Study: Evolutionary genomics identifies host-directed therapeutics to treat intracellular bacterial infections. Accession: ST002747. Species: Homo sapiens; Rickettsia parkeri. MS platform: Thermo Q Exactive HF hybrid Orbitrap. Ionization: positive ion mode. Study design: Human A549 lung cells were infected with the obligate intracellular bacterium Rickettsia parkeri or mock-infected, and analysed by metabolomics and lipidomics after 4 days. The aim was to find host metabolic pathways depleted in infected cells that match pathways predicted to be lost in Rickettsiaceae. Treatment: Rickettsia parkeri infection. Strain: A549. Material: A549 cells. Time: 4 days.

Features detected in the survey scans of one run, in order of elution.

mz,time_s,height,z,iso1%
830.6639,504,1.0e7,1,54
698.6427,504,6.3e6,-,-
777.7812,504,2.9e6,1,51
862.7111,504,2.8e6,1,50
695.7393,504,1.8e6,1,49
700.6483,504,8.2e5,-,-
658.6499,504,5.0e6,1,55
720.6507,504,2.8e6,1,54
709.7534,504,1.6e6,1,47
630.6174,504,9.9e5,-,-
608.6345,505,7.6e6,1,45
856.7168,505,5.5e6,1,53
840.7292,505,4.7e6,1,57
882.7319,505,4.4e6,1,58
264.2685,505,1.8e6,-,-
1348.2805,505,1.7e6,1,81
962.7577,505,8.5e5,1,56
880.6780,506,1.6e6,1,59
1322.2649,507,6.4e6,1,94
660.6654,507,4.4e6,1,54
695.7035,507,2.3e6,1,47
1300.2834,507,1.8e6,1,95
688.6007,507,1.7e6,1,54
694.6824,507,1.4e6,-,-
747.7705,507,1.3e6,1,55
614.6242,507,1.1e6,1,55
860.7063,507,1.0e6,1,70
771.7191,507,9.2e5,-,-
708.6982,507,5.0e6,1,43
723.7334,507,2.7e6,1,54
680.6553,507,2.0e6,1,48
761.7860,507,1.2e6,1,62
912.7410,507,1.1e6,1,69
858.7312,509,4.1e6,1,56
721.7548,509,6.5e6,1,58
735.7706,509,5.6e6,1,57
886.7224,509,1.6e6,1,67
656.6319,510,2.5e6,1,47
692.7035,510,1.5e6,1,46
884.7466,510,2.6e6,1,57
1030.8057,510,1.0e6,1,61
832.7158,512,1.5e6,1,56
699.5961,512,2.4e6,1,50
786.7011,512,2.0e6,1,50
800.7169,512,1.9e6,1,51
721.5787,512,9.7e5,1,52
1056.8216,514,8.4e5,1,60
814.6688,517,1.1e6,1,54
652.6614,519,1.7e6,1,47
622.6505,523,3.0e6,1,47
709.7549,523,8.8e5,1,50
723.7704,523,8.2e5,1,50
812.6557,524,2.4e6,1,59
926.7581,524,3.8e6,1,58
896.7080,524,8.9e5,1,53
874.7268,525,8.8e6,1,56
686.6429,525,3.4e6,1,49
664.6609,525,8.8e6,1,48
751.7654,525,1.6e6,1,52
694.6714,525,1.4e6,1,50
722.7142,525,1.2e6,1,49
646.6502,525,2.5e6,1,48
765.7813,525,1.7e6,1,55
1336.9296,526,1.4e6,1,76
648.6657,526,1.5e6,1,50
922.7238,526,1.3e6,1,55
1362.9453,528,6.0e6,1,81
1367.8998,528,1.9e6,1,79
967.8217,531,1.2e6,1,64
696.6507,533,2.3e6,1,47
701.6061,533,1.5e6,1,48
1388.9608,534,5.4e6,1,85
1393.9151,534,1.7e6,1,86
838.6927,534,1.1e6,1,59
727.6214,534,3.6e6,1,51
722.6663,535,7.3e6,1,52
753.6371,536,1.0e6,1,53
806.7601,536,9.1e5,1,59
748.6819,537,2.6e6,1,54
858.6945,537,2.7e6,1,60
864.7084,537,1.5e6,1,67
788.6764,538,8.4e5,1,58
662.6813,538,2.5e6,1,45
749.7863,538,8.3e5,1,55
1414.9756,539,2.9e6,1,85
884.7472,539,2.2e6,1,61
1419.9300,539,8.9e5,1,87
694.7190,540,1.7e6,1,45
723.7706,540,6.9e6,1,53
737.7863,540,6.1e6,1,55
658.6478,540,2.4e6,1,52
1376.9607,541,1.0e6,1,83
660.6661,542,2.5e6,1,51
678.6765,543,8.8e6,1,52
700.6584,543,3.8e6,1,48
886.7612,543,1.6e6,1,54
779.7970,543,1.5e6,1,61
765.7805,543,1.3e6,1,63
860.7457,545,1.1e6,1,60
882.7337,546,3.5e6,1,66
769.6319,548,1.5e6,1,50
738.6610,550,2.6e6,1,50
1338.9450,550,1.3e6,1,85
842.6989,550,9.3e5,1,55
1403.9796,550,8.1e5,-,-
1369.9136,551,2.8e6,1,78
848.7699,551,2.5e6,1,59
814.6917,551,1.7e6,1,67
984.7993,551,1.2e6,1,67
820.7364,551,1.2e6,1,51
966.7547,552,5.4e6,1,77
1347.9337,552,2.3e6,1,79
793.7067,552,1.4e6,1,30
1428.9905,552,1.1e6,1,92
736.6817,552,1.1e6,-,-
834.7550,552,2.6e6,1,60
301.7922,552,1.4e6,-,-
1417.9079,552,8.7e5,1,105
890.7234,552,2.1e6,1,67
301.7877,552,1.0e6,-,-
890.7803,552,9.1e5,-,-
575.5036,553,2.6e6,-,-
1475.0692,553,9.3e5,-,-
1373.9488,553,1.1e7,1,79
1440.9902,553,6.4e6,1,82
547.4723,553,2.6e6,1,38
347.7366,553,9.3e5,2,36
732.5538,553,8.7e5,-,-
861.7744,554,2.5e6,1,34
831.7192,554,1.6e6,-,-
874.7865,555,3.3e6,-,-
760.5850,555,1.4e6,1,45
576.5072,555,1.2e6,-,-
992.7679,555,1.1e6,1,65
1476.0722,555,8.4e5,-,-
860.7711,555,3.9e6,-,-
954.7886,555,2.0e6,1,72
866.7797,555,1.0e6,1,73
916.7395,556,2.6e6,1,76
650.6810,556,2.5e6,1,43
902.7575,556,8.4e6,1,62
1467.0058,556,3.1e6,-,-
875.7899,556,2.0e6,-,-
846.7539,556,1.6e6,1,55
892.7951,556,1.4e6,1,71
819.7250,557,1.8e6,-,-
1468.0094,557,2.8e6,-,-
301.7955,557,1.3e6,-,-
969.8356,558,5.5e6,1,66
920.8239,558,8.2e5,-,-
1421.9428,558,7.4e6,1,82
1399.9641,558,6.2e6,1,84
573.4881,558,1.0e6,1,53
886.7870,559,2.1e6,1,63
795.6478,559,1.2e6,-,-
928.7730,559,5.4e6,1,61
840.7077,560,6.8e6,1,65
942.7555,560,1.8e6,1,79
995.8515,560,1.2e6,1,74
752.6760,560,8.5e5,-,-
910.7875,560,8.7e5,1,68
924.8012,561,9.8e5,1,63
1449.9689,562,1.5e6,1,38
1128.3154,562,8.7e5,1,71
1425.9789,562,2.6e6,1,82
896.7135,562,8.4e5,-,-
1493.0220,563,1.1e6,1,92
1447.9585,563,3.2e6,1,84
1378.9753,563,3.0e6,1,76
950.8172,564,2.9e6,1,65
900.8028,564,2.2e6,-,-
907.7538,564,1.2e6,-,-
936.8023,564,2.5e6,1,64
778.6922,564,1.9e6,-,-
1388.9675,564,1.1e6,-,-
724.6817,565,4.2e6,1,49
1408.0009,565,1.5e6,-,-
872.6823,565,1.0e6,1,43
1404.9911,566,1.2e7,1,89
779.6955,566,1.1e6,-,-
817.7111,566,9.4e6,-,-
871.6788,566,2.0e6,-,-
901.8056,566,1.5e6,-,-
1409.9436,566,1.4e6,1,95
922.7847,566,1.3e6,-,-
1387.9657,566,1.2e6,-,-
750.6975,567,8.5e6,1,52
962.8179,567,2.8e6,1,70
933.7662,567,9.7e5,-,-
921.7739,567,2.2e6,-,-
755.6525,567,1.3e6,1,51
948.8019,567,1.2e6,1,68
1474.9804,567,8.3e5,1,55
976.8335,568,3.7e6,1,70
897.6943,568,3.1e6,1,63
821.6636,568,1.4e6,1,56
1435.9610,569,9.1e5,-,-
1473.9748,571,9.3e5,-,-
1431.0066,571,8.1e6,1,89
301.7894,571,2.6e6,-,-
